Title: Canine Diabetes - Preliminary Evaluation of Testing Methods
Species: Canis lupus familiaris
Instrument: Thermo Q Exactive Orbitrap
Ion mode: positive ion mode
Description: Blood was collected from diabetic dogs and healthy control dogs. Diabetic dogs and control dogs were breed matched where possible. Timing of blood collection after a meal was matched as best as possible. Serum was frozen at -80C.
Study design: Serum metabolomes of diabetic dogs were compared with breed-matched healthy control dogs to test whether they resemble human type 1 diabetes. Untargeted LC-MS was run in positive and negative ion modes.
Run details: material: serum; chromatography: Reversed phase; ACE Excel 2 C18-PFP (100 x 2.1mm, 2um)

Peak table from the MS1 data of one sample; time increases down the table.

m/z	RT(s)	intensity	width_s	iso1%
110.0211	39	2.7e5	5	-
125.0319	39	1.9e5	5	-
153.0519	39	6.8e5	5	-
179.1037	39	5.2e5	5	14
167.0674	39	5.0e5	5	-
193.1197	39	3.6e5	5	-
771.3510	39	2.5e5	1	-
83.0296	39	2.1e5	5	-
195.0987	39	2.6e5	5	-
812.8301	39	2.2e5	1	-
121.0370	39	2.0e5	5	-
974.8121	39	1.4e6	1	18
600.8810	39	1.3e6	2	7
446.8865	39	1.3e6	2	7
736.8560	39	1.1e6	2	11
804.8433	39	8.2e5	1	13
151.0727	39	7.2e5	5	-
514.8741	39	6.7e5	1	-
872.8314	39	6.5e5	2	15
137.0570	39	5.4e5	5	-
676.8562	39	5.1e5	1	25
710.8495	39	4.4e5	1	17
642.8615	39	4.2e5	1	-
582.8613	39	4.2e5	1	-
105.0422	39	4.0e5	5	-
165.0519	39	3.9e5	5	10
703.3635	39	3.9e5	1	-
669.3705	39	3.5e5	1	44
744.8432	39	3.3e5	1	-
940.8182	39	3.3e5	2	-
737.3581	39	3.2e5	1	-
608.8690	39	3.2e5	2	-
635.3765	39	3.2e5	2	-
601.3822	39	3.0e5	2	-
778.8361	39	2.9e5	1	26
805.3455	39	2.8e5	2	-
650.8482	39	2.8e5	1	-
786.8233	39	2.6e5	1	-
718.8365	39	2.6e5	2	-
854.8095	39	2.4e5	1	-
532.8938	39	2.2e5	1	-
258.8993	39	2.2e5	2	-
839.3386	39	2.1e5	1	-
574.8736	39	2.0e5	1	-
873.3323	39	1.8e5	1	53
83.0215	39	8.5e5	5	-
160.9677	39	5.7e5	3	-
760.8202	40	1.0e6	1	-
828.8076	40	7.7e5	1	-
896.7951	40	5.9e5	1	-
629.8599	40	4.7e5	1	-
663.8543	40	4.5e5	1	-
697.8483	40	4.5e5	1	-
765.8345	40	3.3e5	1	42
561.8721	40	3.3e5	1	-
731.8410	40	3.0e5	1	-
490.8685	40	9.5e5	1	-
558.8560	40	7.0e5	1	-
626.8438	40	5.2e5	1	-
436.8571	40	4.4e5	1	-
546.8297	40	1.4e6	1	-
480.8397	40	1.2e6	1	-
614.8167	40	1.0e6	1	-
548.8270	40	8.5e5	1	-
682.8049	40	7.5e5	1	-
616.8138	40	6.9e5	1	-
368.8701	40	6.3e5	1	-
674.7719	40	5.5e5	1	-
672.7759	40	5.1e5	1	-
684.8013	40	4.9e5	1	-
132.9870	40	2.9e5	5	-
370.8679	40	2.3e5	1	-
482.8362	40	2.1e5	1	-
536.8010	40	1.1e6	1	-
538.7980	40	1.0e6	1	-
177.0605	40	9.0e5	1	-
606.7851	40	7.4e5	1	-
604.7878	40	6.8e5	1	-
300.8831	40	5.5e5	2	-
664.7435	40	5.3e5	1	-
598.7535	40	4.0e5	1	-
662.7467	40	4.0e5	1	-
540.7951	40	3.7e5	1	-
414.8484	40	3.6e5	1	-
426.8287	40	3.5e5	1	-
790.6909	40	3.1e5	1	-
730.7352	40	3.1e5	1	-
724.6993	40	2.6e5	1	-
428.8259	40	2.5e5	1	-
302.8800	40	2.4e5	2	-
666.7421	40	2.4e5	1	-
608.7848	40	2.4e5	1	-
528.7693	40	1.2e6	2	-
526.7721	40	9.7e5	2	-
169.0943	40	8.9e5	2	-
596.7564	40	8.0e5	1	-
155.0787	40	6.9e5	1	-
654.7148	40	6.5e5	1	-
203.2225	40	6.3e5	4	-
594.7590	40	5.8e5	1	-
530.7664	40	5.5e5	2	-
472.8081	40	5.2e5	1	-
346.8615	40	4.8e5	2	-
722.7030	40	4.5e5	1	-
259.0637	40	4.0e5	1	-
652.7184	40	3.7e5	1	-
656.7128	40	3.5e5	2	-
780.6606	40	3.3e5	1	-
327.0510	40	3.1e5	4	-
782.6565	40	2.4e5	2	-
772.6291	40	2.3e5	2	-
710.6787	40	2.2e5	1	-
838.6192	40	2.2e5	1	-
720.7071	40	2.2e5	1	-
848.6479	40	2.1e5	1	-
129.1384	40	1.9e5	1	-
458.7847	40	1.4e6	2	-
336.8328	40	1.3e6	2	-
404.8201	40	9.5e5	2	-
462.7789	40	9.1e5	2	-
586.7278	40	9.0e5	2	-
278.8744	40	7.5e5	2	-
588.7250	40	6.1e5	2	-
584.7305	40	5.4e5	2	-
644.6862	40	5.2e5	2	-
712.6753	40	4.5e5	1	-
714.6711	40	3.1e5	2	-
642.6899	40	2.8e5	2	-
770.6321	40	2.7e5	2	-
209.0897	40	2.7e5	3	-
706.6395	40	2.5e5	2	-
648.6800	40	2.2e5	2	-
828.5907	40	2.1e5	2	-
484.7874	40	1.9e5	2	-
448.7560	41	1.4e6	2	-
452.7500	41	1.4e6	2	-
518.7405	41	1.3e6	2	-
508.7118	41	1.1e6	2	-
576.6987	41	9.1e5	2	-
520.7375	41	9.0e5	2	-
516.7433	41	7.8e5	2	-
578.6960	41	7.3e5	2	-
506.7145	41	6.0e5	2	-
634.6571	41	5.5e5	2	-
574.7015	41	5.1e5	2	-
636.6544	41	5.0e5	2	-
704.6425	41	4.7e5	2	-
454.7470	41	4.2e5	2	-
702.6452	41	3.7e5	2	-
570.6639	41	3.6e5	2	-
580.6918	41	3.3e5	2	-
762.6001	41	2.9e5	2	-
752.5711	41	2.8e5	2	-
820.5596	41	2.5e5	1	-
522.7339	41	2.4e5	2	-
760.6034	41	2.4e5	2	-
632.6600	41	2.3e5	2	-
696.6109	41	2.2e5	2	-
764.5977	41	2.0e5	1	-
442.7213	41	1.0e6	2	-
510.7088	41	8.4e5	2	-
566.6701	41	7.4e5	2	-
438.7271	41	6.7e5	2	-
498.6828	41	5.2e5	2	-
500.6797	41	5.0e5	2	-
328.8011	41	4.5e5	2	-
444.7185	41	4.1e5	2	-
396.7881	41	4.0e5	2	-
626.6251	41	3.5e5	2	-
558.6381	41	3.5e5	2	-
624.6284	41	3.4e5	2	-
192.9982	41	3.2e5	2	-
502.6768	41	3.2e5	2	-
270.8427	41	3.0e5	2	-
638.6507	41	2.4e5	2	-
810.5290	41	1.9e5	1	-
582.6430	41	1.9e5	2	-
440.7241	41	1.3e6	2	-
154.8800	41	8.6e5	2	-
340.7810	41	8.2e5	2	-
568.6672	41	6.4e5	2	-
406.7713	41	5.5e5	2	-
466.7270	41	5.1e5	2	-
386.7594	41	4.8e5	2	-
400.7368	41	4.1e5	2	-
219.9225	41	4.0e5	2	-
694.6122	41	3.4e5	2	-
692.6169	41	3.3e5	2	-
564.6728	41	3.0e5	2	-
456.6978	41	3.0e5	2	-
556.6414	41	3.0e5	2	-
628.6226	41	2.5e5	2	-
166.9061	41	2.4e5	2	-
560.6356	41	2.3e5	2	-
750.5739	41	2.2e5	1	-
532.7165	41	1.9e5	2	-
121.9742	41	1.9e5	2	-
280.8256	41	1.4e6	2	-
290.8543	41	1.1e6	2	-
348.8127	41	9.8e5	2	-
